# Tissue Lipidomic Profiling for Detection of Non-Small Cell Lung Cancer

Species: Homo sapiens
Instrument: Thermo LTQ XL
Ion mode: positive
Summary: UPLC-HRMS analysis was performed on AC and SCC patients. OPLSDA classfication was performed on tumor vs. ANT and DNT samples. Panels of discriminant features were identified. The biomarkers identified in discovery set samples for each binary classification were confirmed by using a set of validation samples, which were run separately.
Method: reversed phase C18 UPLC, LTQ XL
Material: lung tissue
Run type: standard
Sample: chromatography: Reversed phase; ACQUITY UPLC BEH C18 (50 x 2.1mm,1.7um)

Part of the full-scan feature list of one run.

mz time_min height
559.150 0.47 8.9e6
469.436 0.47 1.9e6
375.261 0.47 1.9e6
614.384 0.47 7.3e5
636.397 0.47 6.3e5
570.358 0.47 5.6e5
504.319 0.47 5.6e5
533.340 0.47 5.0e5
137.046 0.50 6.4e7
192.159 0.50 1.5e7
328.136 0.50 1.4e7
291.070 0.50 1.3e7
130.159 0.50 1.0e7
388.254 0.50 9.1e6
344.227 0.50 8.6e6
269.088 0.50 8.3e6
432.280 0.50 8.0e6
494.329 0.50 7.9e6
476.306 0.50 5.8e6
239.149 0.50 5.8e6
283.175 0.50 5.1e6
150.112 0.50 4.7e6
300.201 0.50 3.9e6
520.332 0.50 3.7e6
121.040 0.50 3.2e6
327.201 0.50 3.0e6
261.131 0.50 2.9e6
104.107 0.50 2.7e6
305.157 0.50 2.5e6
564.359 0.50 2.3e6
202.180 0.50 1.9e6
106.087 0.50 1.8e6
349.183 0.50 1.7e6
608.385 0.50 1.5e6
174.149 0.50 1.3e6
284.207 0.50 1.2e6
132.102 0.50 1.1e6
332.096 0.50 1.1e6
652.410 0.50 9.8e5
127.123 0.50 9.1e5
113.071 0.50 8.2e5
118.123 0.50 7.9e5
749.514 0.50 7.7e5
592.371 0.50 7.2e5
179.118 0.50 6.6e5
138.055 0.50 5.6e5
181.026 0.50 5.4e5
696.437 0.50 5.2e5
238.165 0.50 5.1e5
658.410 0.50 4.9e5
548.346 0.50 4.6e5
166.086 0.50 4.5e5
510.324 0.50 4.5e5
218.211 0.53 8.6e7
292.180 0.53 3.9e7
262.237 0.53 3.4e7
443.395 0.53 1.3e7
307.044 0.53 1.2e7
306.263 0.53 7.6e6
174.185 0.53 3.1e6
175.079 0.53 2.5e6
457.277 0.53 2.1e6
497.197 0.53 2.1e6
128.107 0.53 2.1e6
321.131 0.53 1.5e6
197.068 0.53 1.5e6
350.290 0.53 1.4e6
365.157 0.53 1.4e6
170.117 0.53 1.3e6
277.105 0.53 1.3e6
163.123 0.53 1.2e6
453.209 0.53 1.2e6
217.104 0.53 1.1e6
312.251 0.53 1.1e6
184.133 0.53 9.9e5
198.185 0.53 9.3e5
200.201 0.53 8.9e5
266.172 0.53 7.6e5
175.149 0.53 7.2e5
182.190 0.53 6.0e5
273.167 0.53 5.8e5
144.138 0.53 5.0e5
198.149 0.53 4.4e5
116.071 0.53 4.4e5
123.081 0.53 4.3e5
156.138 0.53 4.1e5
175.087 0.56 3.4e8
246.243 0.56 5.6e7
290.269 0.56 2.1e7
334.295 0.56 4.9e6
226.180 0.56 3.2e6
216.159 0.56 2.9e6
176.084 0.56 2.7e6
530.234 0.56 2.4e6
428.335 0.56 1.6e6
202.216 0.56 1.5e6
191.127 0.56 1.5e6
244.190 0.56 1.4e6
541.213 0.56 1.3e6
588.238 0.56 1.2e6
278.165 0.56 1.1e6
361.165 0.56 1.1e6
157.170 0.56 1.1e6
250.178 0.56 1.0e6
216.196 0.56 9.3e5
195.138 0.56 8.1e5
542.217 0.56 7.6e5
133.076 0.56 7.3e5
632.255 0.56 7.2e5
147.092 0.56 7.0e5
130.065 0.56 6.4e5
240.195 0.56 6.0e5
101.060 0.56 6.0e5
230.175 0.56 6.0e5
212.164 0.56 5.5e5
228.232 0.56 5.0e5
223.169 0.56 4.3e5
146.117 0.56 4.3e5
415.211 0.59 2.4e8
318.300 0.59 1.9e8
460.269 0.59 1.7e8
432.238 0.59 7.4e7
453.167 0.59 6.9e7
362.326 0.59 4.6e7
474.259 0.59 4.1e7
500.300 0.59 3.4e7
437.193 0.59 3.1e7
119.085 0.59 1.2e7
281.138 0.59 9.8e6
406.352 0.59 9.7e6
488.300 0.59 8.3e6
135.080 0.59 5.3e6
192.138 0.59 5.0e6
867.370 0.59 4.4e6
384.308 0.59 3.9e6
295.117 0.59 2.8e6
450.378 0.59 2.5e6
621.275 0.59 1.3e6
378.321 0.59 1.1e6
133.065 0.59 1.0e6
503.310 0.59 9.1e5
502.279 0.59 8.2e5
494.404 0.59 7.9e5
260.258 0.59 6.4e5
616.270 0.59 5.4e5
109.101 0.59 4.6e5
288.253 0.59 4.4e5
483.248 0.59 4.1e5
186.222 0.59 4.1e5
274.274 0.63 4.3e8
473.264 0.63 2.2e7
474.285 0.63 1.5e7
446.253 0.63 1.3e7
230.248 0.63 9.6e6
851.396 0.63 3.5e6
397.200 0.63 2.5e6
459.248 0.63 2.5e6
644.451 0.63 2.2e6
318.281 0.63 1.9e6
158.154 0.63 1.3e6
242.284 0.63 1.3e6
286.310 0.63 1.2e6
486.265 0.63 1.2e6
497.264 0.63 1.1e6
244.263 0.63 9.1e5
387.193 0.63 8.6e5
285.290 0.63 7.0e5
499.280 0.63 6.6e5
706.275 0.63 6.3e5
528.217 0.63 6.0e5
482.191 0.63 5.1e5
103.801 0.63 4.9e5
107.086 0.63 4.6e5
268.227 0.63 4.4e5
256.263 0.66 2.7e6
343.295 0.66 1.9e6
536.285 0.66 1.6e6
437.176 0.66 1.2e6
288.289 0.66 1.1e6
485.266 0.66 6.0e5
646.270 0.66 5.8e5
240.232 0.66 4.3e5
200.237 0.66 4.2e5
511.280 0.66 4.2e5
390.357 0.70 9.3e6
294.206 0.70 2.1e6
434.384 0.70 1.8e6
439.190 0.70 1.5e6
272.258 0.70 1.4e6
221.117 0.70 1.0e6
218.175 0.70 9.7e5
441.207 0.70 8.5e5
350.305 0.70 8.0e5
368.315 0.70 7.0e5
316.284 0.70 4.4e5
302.305 0.73 1.6e8
346.331 0.73 5.5e7
708.487 0.73 8.3e5
322.237 0.73 7.9e5
314.341 0.73 7.1e5
708.286 0.73 6.7e5
406.293 0.73 5.5e5
332.331 0.77 8.2e6
258.279 0.77 4.5e6
149.023 0.77 3.0e6
532.384 0.77 2.5e6
576.410 0.77 2.2e6
620.436 0.77 1.7e6
664.461 0.77 1.3e6
209.081 0.77 9.0e5
366.300 0.77 6.2e5
404.337 0.77 5.9e5
229.158 0.77 5.1e5
336.310 0.77 4.4e5
208.039 0.77 4.4e5
488.358 0.80 2.1e6
279.159 0.80 2.0e6
316.321 0.80 1.1e6
370.331 0.80 1.0e6
205.086 0.80 9.9e5
191.070 0.80 8.6e5
400.305 0.80 6.4e5
372.347 0.80 6.1e5
398.363 0.80 5.3e5
326.378 0.84 1.5e6
389.111 0.84 8.8e5
678.477 0.84 6.8e5
722.504 0.84 6.2e5
655.315 0.84 6.1e5
766.530 0.84 4.7e5
394.330 0.84 4.3e5
418.389 0.88 1.1e7
462.415 0.88 2.0e6
590.426 0.88 9.6e5
634.452 0.88 8.9e5
300.290 0.88 6.3e5
390.297 0.88 5.3e5
374.363 0.91 6.2e7
284.331 0.91 8.1e6
546.400 0.91 9.4e5
393.253 0.91 9.1e5
400.168 0.91 4.2e5
328.284 0.91 4.1e5
330.337 0.95 1.8e8
400.378 0.95 1.0e7
444.404 0.95 1.7e6
342.373 0.95 8.7e5
502.373 0.95 5.7e5
776.572 0.95 4.6e5
356.352 0.98 3.4e7
286.310 0.98 4.2e6
644.494 0.98 1.4e6
688.520 0.98 8.6e5
562.318 0.98 7.6e5
732.546 0.98 7.2e5
604.364 0.98 6.6e5
256.300 0.98 5.6e5
316.310 0.98 5.5e5
531.274 1.02 7.8e6
463.130 1.02 4.4e6
576.332 1.02 4.4e6
548.300 1.02 4.0e6
371.101 1.02 2.4e6
223.063 1.02 1.9e6
600.468 1.02 1.8e6
589.327 1.02 1.6e6
616.363 1.02 1.4e6
242.211 1.02 8.3e5
590.350 1.02 8.0e5
485.112 1.02 7.9e5
242.284 1.02 7.2e5
298.082 1.02 6.3e5
301.216 1.02 6.0e5
209.102 1.02 5.8e5
336.326 1.05 5.5e6
392.313 1.05 3.8e6
376.318 1.05 3.4e6
415.389 1.05 3.3e6
297.082 1.05 2.2e6
556.442 1.05 1.9e6
445.120 1.05 1.8e6
508.188 1.05 1.7e6
480.157 1.05 1.6e6
428.384 1.05 1.5e6
430.408 1.05 1.4e6
399.394 1.05 1.0e6
408.287 1.05 9.0e5
312.326 1.05 7.2e5
494.173 1.05 6.7e5
412.390 1.05 5.1e5
526.431 1.05 5.0e5
262.178 1.05 4.2e5
501.086 1.05 4.1e5
654.331 1.09 1.4e7
352.321 1.09 1.1e7
637.305 1.09 7.5e6
374.303 1.09 5.0e6
682.363 1.09 4.0e6
468.389 1.09 2.7e6
512.415 1.09 2.3e6
410.374 1.09 1.8e6
397.379 1.09 1.4e6
695.358 1.09 1.2e6
344.352 1.09 9.7e5
668.347 1.09 9.0e5
696.381 1.09 8.6e5
697.359 1.09 8.3e5
659.286 1.09 6.9e5
390.276 1.09 5.8e5
335.294 1.09 4.3e5
482.405 1.09 4.2e5
424.363 1.12 1.6e6
380.337 1.12 6.7e5
363.310 1.12 5.2e5
490.445 1.16 8.9e5
319.284 1.16 7.0e5
446.420 1.19 5.1e6
402.394 1.23 3.0e7
312.362 1.23 4.3e6
358.368 1.27 7.9e7
268.227 1.27 4.1e5
314.341 1.34 1.8e6
354.336 1.37 5.3e6
399.394 1.37 1.1e6
554.176 1.41 8.2e6
371.101 1.41 5.1e6
376.318 1.41 3.2e6
582.207 1.41 1.6e6
412.390 1.41 1.2e6
537.149 1.41 1.1e6
568.191 1.41 1.0e6
223.063 1.41 9.8e5
628.499 1.41 6.4e5
559.131 1.41 5.4e5
355.070 1.41 5.0e5
519.139 1.41 4.9e5
672.525 1.41 4.7e5
392.292 1.41 4.6e5
212.201 1.41 4.1e5
427.303 1.44 1.5e6
584.473 1.44 6.2e5
540.447 1.48 6.4e5
496.420 1.51 6.8e5
444.379 1.55 3.7e6
445.399 1.55 2.7e6
430.364 1.55 1.2e6
445.374 1.55 7.7e5
471.415 1.55 5.5e5
228.196 1.58 2.9e7
408.308 1.58 1.7e7
431.384 1.58 7.2e6
424.282 1.58 3.6e6
227.212 1.58 2.9e6
226.180 1.58 2.7e6
271.227 1.58 2.6e6
193.159 1.58 2.5e6
417.368 1.58 2.4e6
175.148 1.58 2.1e6
211.169 1.58 1.9e6
270.243 1.58 1.5e6
209.153 1.58 1.2e6
229.180 1.58 1.1e6
210.185 1.58 8.9e5
173.132 1.58 6.7e5
406.293 1.58 6.1e5
191.143 1.58 5.8e5
452.394 1.58 5.2e5
208.169 1.58 4.4e5
368.316 1.58 4.1e5
691.529 1.62 4.6e6
686.573 1.62 3.5e6
250.178 1.62 3.4e6
362.302 1.62 9.6e5
256.227 1.62 8.7e5
685.577 1.62 7.8e5
543.330 1.62 7.8e5
707.502 1.62 7.2e5
714.605 1.62 6.4e5
690.532 1.65 1.0e6
727.599 1.65 5.8e5
313.273 1.65 5.2e5
353.266 1.65 4.1e5
244.191 1.69 4.2e6
266.172 1.69 1.8e6
221.175 1.69 1.0e6
198.185 1.69 9.4e5
163.148 1.69 5.8e5
181.159 1.69 5.2e5
529.530 1.73 7.1e5
287.221 1.73 4.5e5
340.394 1.76 5.1e5
334.310 1.83 4.7e5
316.309 1.90 1.0e6
467.457 1.97 1.1e6
558.436 2.05 7.6e5
642.210 2.05 6.4e5
166.097 2.05 5.3e5
656.226 2.05 4.6e5
628.194 2.07 9.9e6
371.101 2.07 1.1e6
